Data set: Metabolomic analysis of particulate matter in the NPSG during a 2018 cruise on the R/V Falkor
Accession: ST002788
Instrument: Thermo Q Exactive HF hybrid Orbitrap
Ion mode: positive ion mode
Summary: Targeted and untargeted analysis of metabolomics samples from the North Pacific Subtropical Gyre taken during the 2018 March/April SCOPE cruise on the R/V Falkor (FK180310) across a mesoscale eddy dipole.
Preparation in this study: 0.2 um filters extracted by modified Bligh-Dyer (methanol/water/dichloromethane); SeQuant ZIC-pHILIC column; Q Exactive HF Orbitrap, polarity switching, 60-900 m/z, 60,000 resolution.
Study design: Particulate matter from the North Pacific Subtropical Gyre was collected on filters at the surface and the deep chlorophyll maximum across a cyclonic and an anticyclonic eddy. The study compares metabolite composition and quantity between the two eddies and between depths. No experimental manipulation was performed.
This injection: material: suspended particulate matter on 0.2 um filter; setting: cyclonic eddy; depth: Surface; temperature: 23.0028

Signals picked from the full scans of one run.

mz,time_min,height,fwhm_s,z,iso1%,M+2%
151.035,12.88,5.1e5,198,-,-,-
118.065,12.89,4.2e5,609,-,-,-
296.046,12.91,7.7e5,182,-,-,-
87.092,12.91,6.7e5,4,-,-,-
111.092,12.91,4.5e5,4,-,-,-
224.979,12.95,3.0e5,6,-,-,-
123.081,12.97,1.5e6,533,-,-,-
139.075,13.00,3.7e5,557,-,-,-
223.977,13.04,4.2e5,68,-,-,-
94.546,13.06,3.1e5,9,-,-,-
294.975,13.15,1.1e6,36,-,-,-
367.958,13.15,6.9e5,30,-,-,-
135.024,13.16,9.5e5,29,-,-,-
133.028,13.18,2.0e7,30,-,-,-
248.022,13.18,1.1e7,26,-,-,-
465.926,13.18,9.9e6,27,1,16,31
391.958,13.18,7.1e6,33,1,18,26
363.015,13.18,5.7e6,24,-,-,-
478.010,13.18,4.7e6,22,1,5,17
276.965,13.18,4.7e6,45,1,14,20
593.003,13.18,4.5e6,22,1,7,22
580.920,13.18,3.8e6,25,1,18,36
94.046,13.18,3.7e6,572,-,-,-
695.914,13.18,3.2e6,24,1,21,46
350.932,13.18,2.8e6,35,-,-,-
230.995,13.18,2.6e6,26,-,-,-
265.003,13.18,1.7e6,66,1,4,-
292.942,13.18,1.6e6,42,-,-,-
366.909,13.18,1.5e6,33,-,-,-
481.903,13.18,1.3e6,26,1,6,17
250.018,13.18,1.1e6,25,-,-,-
218.975,13.18,1.0e6,62,-,-,-
494.869,13.18,8.8e5,34,1,31,45
368.943,13.18,8.6e5,27,1,13,-
365.011,13.18,7.9e5,23,-,-,-
596.897,13.18,7.7e5,25,1,7,28
352.928,13.18,7.0e5,34,-,-,-
711.892,13.18,5.4e5,25,-,-,-
293.991,13.18,5.3e5,33,1,15,19
448.899,13.18,4.8e5,26,1,16,33
460.983,13.18,4.2e5,20,-,-,-
469.918,13.18,3.5e5,26,-,-,-
317.991,13.19,3.3e6,39,1,16,21
707.998,13.19,2.9e6,21,1,14,28
810.908,13.19,1.4e6,24,1,23,50
822.991,13.19,1.4e6,19,1,25,32
333.969,13.19,1.0e6,36,-,-,-
407.936,13.19,6.6e5,30,-,-,-
203.998,13.19,6.0e5,62,1,11,-
95.044,13.19,5.6e5,315,-,-,-
575.977,13.19,4.9e5,20,-,-,-
114.559,13.19,4.1e5,69,-,-,-
470.882,13.19,3.1e5,44,-,-,-
94.546,13.21,4.9e5,14,-,-,-
111.092,13.22,6.0e5,4,-,-,-
87.092,13.27,1.7e6,4,-,-,-
101.071,13.27,8.8e5,4,-,-,-
420.901,13.27,6.4e5,47,1,31,40
137.983,13.27,6.4e5,44,-,-,-
252.977,13.27,4.4e5,34,-,-,-
262.034,13.27,4.0e5,56,-,-,-
126.103,13.27,4.0e5,6,-,-,-
85.077,13.27,3.2e5,8,-,-,-
244.024,13.29,9.9e6,60,1,13,-
260.001,13.29,2.0e6,58,-,-,-
351.932,13.29,4.3e5,34,-,-,-
202.997,13.38,5.1e6,63,-,-,-
246.021,13.38,1.6e6,59,-,-,-
101.071,13.38,4.7e5,4,-,-,-
87.092,13.39,8.4e5,4,-,-,-
94.546,13.39,3.7e5,23,-,-,-
250.988,13.42,1.7e7,70,-,-,-
221.008,13.42,1.7e6,57,-,-,-
212.095,13.42,1.3e6,141,-,-,-
227.128,13.42,4.0e5,105,-,-,-
101.071,13.45,4.1e5,4,-,-,-
144.982,13.48,3.4e6,636,-,-,-
111.092,13.48,5.7e5,4,-,-,-
355.934,13.48,5.1e5,355,-,-,-
146.980,13.50,1.6e6,629,-,-,-
353.936,13.50,1.1e6,358,-,-,-
268.014,13.53,1.2e6,71,-,-,-
292.014,13.53,5.4e5,68,-,-,-
251.991,13.54,3.5e5,69,-,-,-
94.546,13.56,3.2e5,30,-,-,-
204.995,13.65,7.9e5,63,-,-,-
183.102,13.80,4.0e5,529,-,-,-
109.065,13.82,3.8e5,531,-,-,-
284.004,13.83,3.8e5,58,1,31,33
169.086,13.89,6.8e5,591,1,11,-
338.342,13.94,7.5e5,180,1,25,-
312.041,13.94,5.8e5,105,-,-,-
95.086,13.94,4.3e5,596,-,-,-
296.046,13.95,8.8e5,356,-,-,-
282.279,13.95,3.4e5,321,1,22,-
61.040,13.98,6.0e5,408,-,-,-
118.087,14.28,1.8e6,639,-,-,-
111.092,14.28,1.3e6,4,-,-,-
87.092,14.28,1.1e6,4,-,-,-
97.077,14.28,7.8e5,4,-,-,-
224.979,14.28,7.5e5,4,-,-,-
124.087,14.28,5.5e5,401,-,-,-
109.076,14.28,4.2e5,4,-,-,-
98.072,14.28,3.4e5,4,-,-,-
87.092,14.55,6.3e5,4,-,-,-
182.032,14.57,6.8e5,380,-,-,-
182.078,14.84,3.1e5,364,-,-,-
180.045,14.86,8.9e5,366,-,-,-
104.071,15.27,3.4e5,375,-,-,-
170.068,15.80,6.8e5,26,2,17,-
124.044,15.88,9.8e5,367,-,-,-
125.038,15.89,3.4e6,366,-,-,-
124.041,15.89,2.9e6,369,-,-,-
225.021,16.18,4.6e5,342,-,-,-
123.041,16.32,2.3e7,370,-,-,-
181.031,16.32,2.1e6,341,-,-,-
197.009,16.32,1.0e6,339,-,-,-
183.029,16.32,5.9e5,340,-,-,-
175.119,16.84,4.0e5,41,-,-,-
122.007,17.03,1.9e6,4,1,12,15
87.092,17.03,1.8e6,4,-,-,-
128.954,17.03,1.3e6,5,-,-,-
120.973,17.03,8.5e5,4,-,-,-
101.071,17.03,6.9e5,4,-,-,-
111.092,17.03,3.9e5,4,-,-,-
130.098,17.03,3.6e5,5,-,-,-
137.984,17.03,3.6e5,4,-,-,-
102.067,17.03,3.4e5,5,-,-,-
75.056,17.03,3.3e5,5,-,-,-
163.033,17.03,3.3e5,4,-,-,-
199.042,17.10,5.8e5,338,-,-,-
143.049,17.19,6.9e5,366,-,-,-
166.046,17.41,8.7e5,368,1,15,-
72.081,17.46,3.3e5,25,-,-,-
74.097,17.49,2.3e6,594,-,-,-
114.092,17.51,3.8e5,645,-,-,-
214.090,17.60,6.3e5,342,-,-,-
155.982,17.77,4.6e5,333,-,-,-
97.992,18.12,2.8e6,359,-,-,-
239.022,18.12,3.4e5,280,-,-,-
313.000,18.16,3.5e5,336,-,-,-
139.018,18.18,4.9e6,363,-,-,-
141.051,18.19,4.5e6,370,1,13,-
82.014,18.47,1.0e6,364,-,-,-
151.035,19.12,7.5e5,350,1,5,16
100.025,19.49,1.1e6,290,1,14,-
122.007,19.73,3.3e6,30,1,13,15
96.958,19.73,5.3e5,22,-,-,-
121.973,19.75,4.6e5,38,-,-,-
137.984,19.76,7.1e5,28,-,-,-
163.033,19.79,7.2e5,31,1,12,17
186.944,19.82,7.7e6,56,1,12,13
120.972,19.82,3.9e6,41,-,-,-
202.922,19.82,2.1e6,56,-,-,-
122.970,19.82,5.2e5,41,-,-,-
284.927,19.82,4.1e5,24,-,-,-
162.929,19.84,9.3e5,45,-,-,-
136.950,19.84,4.6e5,41,-,-,-
161.999,19.87,6.2e5,45,-,-,-
203.956,19.93,7.0e5,49,-,-,-
252.916,19.95,1.2e6,55,-,-,-
227.937,19.96,6.7e5,56,-,-,-
122.097,20.00,1.5e6,83,-,-,-
62.061,20.02,2.0e6,5,-,-,-
272.970,20.02,4.7e5,58,-,-,-
400.870,20.04,3.4e5,60,-,-,-
292.908,20.05,5.7e6,65,1,15,14
226.937,20.07,5.0e6,64,-,-,-
358.880,20.07,4.1e6,70,1,14,14
398.873,20.07,2.2e6,70,-,-,-
268.893,20.07,1.4e6,66,-,-,-
530.815,20.07,1.4e6,31,1,24,-
308.886,20.07,9.7e5,58,-,-,-
228.934,20.07,7.4e5,56,-,-,-
424.851,20.07,6.5e5,38,-,-,-
104.009,20.07,4.6e5,18,-,-,-
402.871,20.07,3.2e5,14,1,29,-
374.857,20.08,8.6e5,64,-,-,-
440.829,20.08,3.4e5,23,-,-,-
62.061,20.10,2.0e6,8,-,-,-
399.874,20.16,3.4e5,61,-,-,-
122.007,20.20,1.4e6,35,-,-,-
74.097,20.21,1.1e6,23,-,-,-
546.794,20.21,3.4e5,60,-,-,-
414.850,20.23,4.0e5,58,-,-,-
464.845,20.24,2.6e6,69,1,18,21
292.876,20.24,3.5e5,34,-,-,-
570.810,20.29,1.1e6,68,-,-,-
372.894,20.29,3.6e5,51,-,-,-
118.087,20.33,1.3e6,11,1,8,-
676.773,20.33,4.5e5,65,1,30,-
130.958,20.35,2.1e6,35,-,-,-
332.901,20.35,8.0e5,60,-,-,-
60.045,20.38,2.0e6,108,-,-,-
62.061,20.39,2.1e6,44,-,-,-
97.992,20.41,4.4e5,27,-,-,-
504.837,20.42,4.8e5,66,-,-,-
480.821,20.42,3.2e5,67,-,-,-
146.926,20.58,6.5e5,63,-,-,-
250.892,20.60,4.1e6,61,-,-,-
